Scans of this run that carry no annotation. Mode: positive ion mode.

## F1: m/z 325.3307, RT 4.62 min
# Peak m/z,Relative intensity
285.2754,1000
267.2733,842
169.1163,790
109.1004,558
174.0368,558
294.9815,547
292.1961,526
285.3004,516
237.1476,463
306.0810,463
127.1506,453
135.1245,442
283.2651,432
306.2168,432
236.0091,421
268.2696,421
139.1085,411
309.2150,400
234.0294,368
323.2148,368
124.1176,358
254.9408,337
251.1269,305
311.2266,295
308.0161,253
295.1387,158
322.2498,116
200.9736,63

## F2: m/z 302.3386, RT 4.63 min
# Peak m/z,Relative intensity
266.2486,1000
267.1953,745
108.0946,667
245.1189,608
214.9541,529
286.2981,471
149.0569,461
190.0850,392
284.1844,392
264.1436,363
109.0961,353
248.2346,343
151.0066,323
241.0087,294
249.9649,294
267.2504,294
213.0912,265
285.2688,245
260.1585,177
195.9563,118

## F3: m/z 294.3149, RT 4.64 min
# Peak m/z,Relative intensity
160.1307,1000
161.1371,333
102.0842,282
142.1215,277
223.9198,260
160.1083,249
141.1057,243
292.1589,243
213.9634,237
219.1047,232
292.2099,215
238.1446,203
252.9624,203
248.9373,181
275.2034,181
235.1297,175
275.0087,175
233.0414,164
277.1908,164
276.1152,141
210.1100,90
253.8492,85
144.1282,73

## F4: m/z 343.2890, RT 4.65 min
# Peak m/z,Relative intensity
226.2124,1000
311.1216,614
307.1963,457
321.1509,401
183.9683,394
223.0484,378
341.0912,370
163.0676,346
212.0701,339
298.8836,331
341.2603,331
240.2280,315
263.1680,315
276.1186,307
284.2516,307
123.0802,299
255.9523,291
272.9504,260
227.2131,252
298.9799,244
256.9497,220
307.6673,220
227.0002,213
263.0002,165
291.1974,150
252.9973,87

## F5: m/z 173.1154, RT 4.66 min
# Peak m/z,Relative intensity
115.0355,1000
130.0637,807
128.0205,614
173.1177,602
160.0681,546
140.0607,534
137.0209,443
90.0460,409
117.9323,386
143.0672,341
144.9823,307
135.0113,193
98.0933,114

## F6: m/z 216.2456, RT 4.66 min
# Peak m/z,Relative intensity
123.9803,1000
172.0922,871
95.0607,815
175.0069,815
177.1693,741
155.1994,722
170.0960,722
214.1440,611
177.9674,574

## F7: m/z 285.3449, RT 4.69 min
# Peak m/z,Relative intensity
240.2365,1000
225.0169,488
101.0655,441
183.1783,433
283.1304,425
200.1256,394
266.2563,386
275.0912,378
107.9664,354
268.0970,354
219.0812,339
209.1248,315
159.9673,291
233.1568,291
246.9478,291
266.1167,268
81.9048,260
241.2312,260
113.0614,236
243.9553,205
244.1045,157
168.1552,150
267.1824,118
157.1313,110

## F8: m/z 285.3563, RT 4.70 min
# Peak m/z,Relative intensity
240.2288,1000
241.2342,290
146.9462,162
237.1017,162
116.9619,158
163.9987,154
223.1166,154
159.1304,145
201.1853,145
241.8743,137
247.0478,137
264.9753,116
195.1744,108
100.0818,83
193.8839,50
111.0772,41
177.0951,21
245.7891,21

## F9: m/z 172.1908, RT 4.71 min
# Peak m/z,Relative intensity
128.1105,1000
118.8892,877
146.9799,772
155.1021,772
130.0082,702
126.0938,667
131.9287,632
110.9787,386

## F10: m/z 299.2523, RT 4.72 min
# Peak m/z,Relative intensity
240.2311,1000
241.2325,431
169.1241,364
253.0336,364
90.1120,344
295.2995,291
128.1465,265
154.0833,258
135.0320,232
188.8935,232
257.2465,225
272.0568,219
250.0781,166
171.1354,113
169.1448,106

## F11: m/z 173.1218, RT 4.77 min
# Peak m/z,Relative intensity
130.0092,1000
141.0750,943
113.0212,866
158.0004,827
130.0546,615
138.9819,538
166.8316,462

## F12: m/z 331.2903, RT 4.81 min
# Peak m/z,Relative intensity
313.1983,1000
105.0669,945
288.9572,909
146.9148,891
288.1021,837
121.0993,818
171.1003,818
183.0302,763
312.1295,746
312.2245,727
211.1323,709
258.8508,691
189.1096,636
316.1923,527
195.8560,491
109.1003,473
202.9049,455
241.9889,418
223.0840,291

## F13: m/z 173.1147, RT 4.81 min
# Peak m/z,Relative intensity
125.1350,1000
156.9692,776
134.9673,761
152.0795,672
116.0192,642
132.0385,627
140.0536,612
95.0063,582
158.1155,582
131.9310,567
150.0156,552
117.0653,522
171.0886,507
151.0556,463
146.9944,418
166.0025,388
140.1690,284
128.9858,224

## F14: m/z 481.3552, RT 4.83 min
# Peak m/z,Relative intensity
479.2098,1000
302.9876,918
345.2119,820
397.1458,803
458.8000,754
361.2689,738
123.0405,705
201.1177,705
227.1201,705
479.3546,656
207.1013,640
266.1719,623
268.8111,607
304.1524,590
463.2560,590
479.3067,557
133.0809,541
479.2675,508
115.1123,492
407.8798,475
421.0811,475
209.0443,443
467.2172,443
260.2196,410
420.8852,410
391.1494,394
478.2618,344
223.0276,312

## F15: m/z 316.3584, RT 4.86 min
# Peak m/z,Relative intensity
298.2688,1000
280.2602,407
198.2245,297
274.0329,297
298.7528,297
280.0437,280
262.1908,275
281.2492,264
250.2545,258
277.1312,258
209.1479,253
193.1643,242
248.0842,242
272.1981,242
282.2757,236
308.2608,236
229.0402,231
190.1042,225
256.9687,225
275.1242,225
275.2430,225
262.2629,209
273.0786,203
280.2002,203
281.2709,203
283.2226,198
299.2758,192
248.2378,181
314.3058,181
225.1393,176
246.2323,176
260.2324,170
298.2028,170
312.2597,170
240.8420,165
254.7726,165

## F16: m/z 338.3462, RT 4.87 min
# Peak m/z,Relative intensity
329.6570,1000
236.9178,794
277.1674,730
324.2209,730
283.1621,698
194.1666,682
200.8974,682
336.1808,682
95.0489,635
303.3060,619
263.1548,603
336.2173,540
293.2106,492
243.1633,460
278.0991,206

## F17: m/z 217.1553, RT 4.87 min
# Peak m/z,Relative intensity
157.9953,1000
105.0578,887
121.0861,887
199.9397,887
170.0776,868
176.0111,811
193.0039,792
215.1203,755
127.0519,735
201.0864,717
215.0474,698
176.9574,679
154.9886,623
215.1408,623
215.0895,604

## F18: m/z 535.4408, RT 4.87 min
# Peak m/z,Relative intensity
533.2967,1000
273.8384,842
317.3218,816
199.1190,803
444.3774,750
270.9290,724
361.2060,724
196.0844,697
423.2434,697
527.7491,658
161.1143,645
333.6610,632
340.3086,632
412.1946,619
219.9832,605
245.1375,592
338.2649,592
365.1477,566
515.2628,566
281.7877,553
266.1879,540
391.1332,526
465.8201,526
487.2584,526
134.0972,513
155.0951,500
184.0788,500
309.1696,500
397.1930,500
511.5119,500
227.1289,487
309.2010,474
517.2747,461
201.0469,448
449.0032,448
314.9091,434

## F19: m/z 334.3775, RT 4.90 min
# Peak m/z,Relative intensity
291.0650,1000
294.9272,943
239.0914,904
298.2407,808
244.0175,789
225.2200,769
307.1545,750
314.2001,750
243.9834,692
289.1062,673
217.0832,654
292.1624,654
331.3140,654
332.3123,654
315.2202,635
246.0014,596
273.1346,596
279.2253,596
292.9179,577
304.1941,481
149.9767,462
326.9786,308
215.8683,288
250.9696,288
270.3204,250

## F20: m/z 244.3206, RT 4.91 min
# Peak m/z,Relative intensity
184.9032,1000
234.0571,977
205.1217,744
158.9649,535
155.9160,512
186.8210,349

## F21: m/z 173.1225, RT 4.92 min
# Peak m/z,Relative intensity
156.1079,1000
133.9223,968
171.1408,812
125.1328,734
112.9536,703
126.9713,672
95.0859,656
148.0554,656
167.0862,563
117.0675,500

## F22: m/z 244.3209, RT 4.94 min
# Peak m/z,Relative intensity
170.9480,1000
210.9905,787
195.0576,738
176.0269,721
183.0597,656
156.0829,623
205.1301,574
171.0209,541
239.2573,475
242.2860,459
118.0835,443
193.2168,262
128.9654,213
133.8232,115

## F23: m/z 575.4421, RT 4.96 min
# Peak m/z,Relative intensity
557.2968,1000
168.0288,500
247.1980,490
171.0938,480
510.8104,471
573.7003,451
456.2760,441
136.9486,431
320.1104,431
369.2505,422
539.2802,422
164.9838,402
313.1534,402
347.2221,402
415.2301,402
369.1918,382
395.0152,363
427.1372,363
311.0969,353
331.1689,343
486.9952,333
573.3762,333
527.3106,323
293.7561,304
567.3745,304
401.2185,294
457.1435,294
461.2409,294
473.9374,284
518.9869,284
558.3047,284
475.2292,265
245.1376,255
573.3000,235
453.9669,206
540.2972,167

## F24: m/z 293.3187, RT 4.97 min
# Peak m/z,Relative intensity
160.1343,1000
91.0513,366
140.1054,338
161.1371,282
230.1345,260
291.1599,253
115.9549,246
235.1145,239
291.2991,239
232.9806,127
206.9838,120
175.1069,106
159.0852,92

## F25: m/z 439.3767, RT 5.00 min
# Peak m/z,Relative intensity
246.9480,1000
184.9411,755
437.2884,755
237.9636,717
228.9018,698
437.2010,698
392.4057,679
437.2333,679
227.1261,642
235.0993,642
225.1453,604
354.9432,585
418.2605,585
388.2506,377
310.2694,302
386.8640,264
402.2295,226
349.2013,207

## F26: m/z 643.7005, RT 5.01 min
# Peak m/z,Relative intensity
626.5226,1000
609.4997,805
608.5230,604
304.8607,432
353.1761,424
610.5010,424
153.0183,417
232.1463,396
506.1534,388
207.1185,352
339.2086,345
125.0927,338
199.0996,338
528.5316,338
319.1821,324
627.3370,324
354.0104,317
628.5137,317
641.2277,317
434.0200,309
209.1479,302
592.4764,302
609.3425,295
164.9174,288
492.9014,288
520.8110,288
561.3292,288
627.5457,288
166.0924,281
287.1338,281
609.4064,281
610.5081,281
409.2312,266
596.4837,266
311.1462,252
591.4792,252

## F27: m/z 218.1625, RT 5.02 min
# Peak m/z,Relative intensity
142.0172,1000
165.9642,853
129.9814,820
173.8690,771
199.0182,754
178.1134,656
179.0627,656
206.9467,639
210.8867,639
135.0021,623
195.0244,574
131.9837,541

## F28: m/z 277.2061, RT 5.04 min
# Peak m/z,Relative intensity
119.0868,1000
105.0730,944
235.9726,926
137.0581,870
198.9339,870
195.0605,741
203.0551,741
130.9342,722
238.8544,704
275.1617,685
212.8850,611
253.9983,574
210.2427,500

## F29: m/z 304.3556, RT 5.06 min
# Peak m/z,Relative intensity
268.2611,1000
286.2709,667
288.2102,571
287.1978,524
211.1988,488
256.2611,488
239.2574,476
257.1378,476
302.2641,464
113.0615,452
241.2714,452
248.0309,429
269.1309,417
277.1643,393
201.8859,286
260.1201,250
287.2753,167
258.2717,107
295.3578,71

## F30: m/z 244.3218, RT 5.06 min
# Peak m/z,Relative intensity
192.1370,1000
212.1338,803
202.1206,625
197.8269,571
128.9474,518
158.9598,411
193.9034,339
112.9980,303

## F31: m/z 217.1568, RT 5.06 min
# Peak m/z,Relative intensity
103.0171,1000
150.9113,943
85.8866,830
175.0990,830
174.9937,792
215.1468,698
158.1531,585
198.9479,283

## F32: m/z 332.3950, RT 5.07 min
# Peak m/z,Relative intensity
305.0726,1000
294.2769,818
309.6668,803
105.0731,788
242.1407,788
214.0159,742
293.0166,742
288.0718,682
292.0059,682
220.0542,667
167.0913,652
238.0157,652
209.1162,637
313.2661,637
259.0365,591
317.0527,591
278.9593,576
272.0766,530
312.2878,515
258.8636,500
325.9036,470
330.1631,470
299.0968,455
199.0013,409
270.2758,409
330.2355,409
330.3078,364
161.1296,349
205.0818,258
219.1018,227
326.1622,152

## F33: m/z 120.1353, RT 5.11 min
# Peak m/z,Relative intensity
106.0666,1000
107.0744,962
90.0988,923
118.0879,827
111.8735,808
112.0587,692

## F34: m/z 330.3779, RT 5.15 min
# Peak m/z,Relative intensity
294.2771,1000
312.2849,444
264.2648,325
211.2045,183
239.1681,163
116.9705,159
151.0017,159
227.9152,159
173.8190,156
180.0811,153
189.0330,149
288.1020,142
228.2352,139
235.9022,139
242.9834,139
270.9945,139
296.2777,139
240.0150,136
292.2676,136
159.0977,129
171.0990,129
297.3168,129
318.2583,125
221.1120,122
265.2928,122
295.2831,122
313.2025,122
313.2906,122
128.9857,119
251.1018,119
277.2486,115
277.2735,115
314.2951,115
169.0879,112
278.2152,105
283.9395,105

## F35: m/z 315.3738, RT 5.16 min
# Peak m/z,Relative intensity
254.2442,1000
291.1700,810
247.0228,691
228.1977,679
188.2268,643
297.2516,500
227.1289,453
217.8283,441
277.2139,441
293.1868,441
313.2061,441
213.0476,429
257.1600,417
225.1451,393
110.0082,369
135.0066,334
277.0880,321
266.1782,298
279.2217,202

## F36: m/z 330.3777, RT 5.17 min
# Peak m/z,Relative intensity
294.2789,1000
295.2735,231
259.0161,204
167.0681,160
300.2160,141
244.0670,139
268.7783,139
201.1937,133
255.1410,130
277.2503,130
264.2554,128
134.9118,125
123.1110,120
177.8001,120
284.2681,117
311.2126,117
133.9798,109
226.9790,109
282.1218,109
124.1242,106
207.0553,106
278.2584,103
156.9442,101
223.0957,101
215.1583,98
235.9388,98
328.1450,95
258.2204,92
206.0858,90
224.8914,90
307.2100,90
259.0908,87
135.0043,84
242.0445,84
250.0907,84
172.1912,82

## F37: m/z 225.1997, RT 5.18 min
# Peak m/z,Relative intensity
182.9951,1000
138.9959,649
163.9375,575
201.0216,564
184.9869,542
206.9694,542
128.9405,521
199.9988,500
186.9514,468
167.0346,351
182.9494,330
223.0923,319
191.7923,181
184.9463,96

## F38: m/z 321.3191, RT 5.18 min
# Peak m/z,Relative intensity
319.1818,1000
299.6888,649
147.1126,500
179.1025,468
256.9909,426
257.1313,404
189.0849,372
228.0594,372
149.9229,351
286.9077,340
252.2981,277

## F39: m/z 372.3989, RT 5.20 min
# Peak m/z,Relative intensity
203.0521,1000
268.0186,1000
287.8925,885
279.2349,865
170.0387,846
201.9959,808
256.2131,769
287.9702,750
296.1959,750
251.2026,731
253.2133,731
305.1557,731
313.2059,731
356.2748,712
331.2882,654
163.1487,615
321.2509,596
370.2909,596
254.2455,577
310.9984,577
312.8504,577
131.1072,519
281.9513,500
316.3654,500
314.0305,481
237.1046,462
370.1378,423
261.1542,385
357.7975,308

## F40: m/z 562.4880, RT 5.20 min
# Peak m/z,Relative intensity
529.2218,1000
475.8580,978
135.1175,937
214.1147,937
559.3644,916
144.0946,895
551.4024,895
560.2919,875
324.2029,854
447.2929,854
139.0733,833
339.1789,833
375.1386,833
511.2868,812
323.1826,771
379.9597,771
233.8864,750
318.7766,750
138.0591,666
353.1682,666
364.2471,666
385.2567,646
543.0661,646
475.9404,604
541.2963,604
498.1006,583
533.3494,583
406.2254,562
386.8831,541
509.3405,521
281.0966,500
201.9224,479
391.3063,417
436.1818,396
487.3022,354
508.8467,333

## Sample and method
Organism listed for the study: Homo sapiens
Instrument: maXis
Dataset: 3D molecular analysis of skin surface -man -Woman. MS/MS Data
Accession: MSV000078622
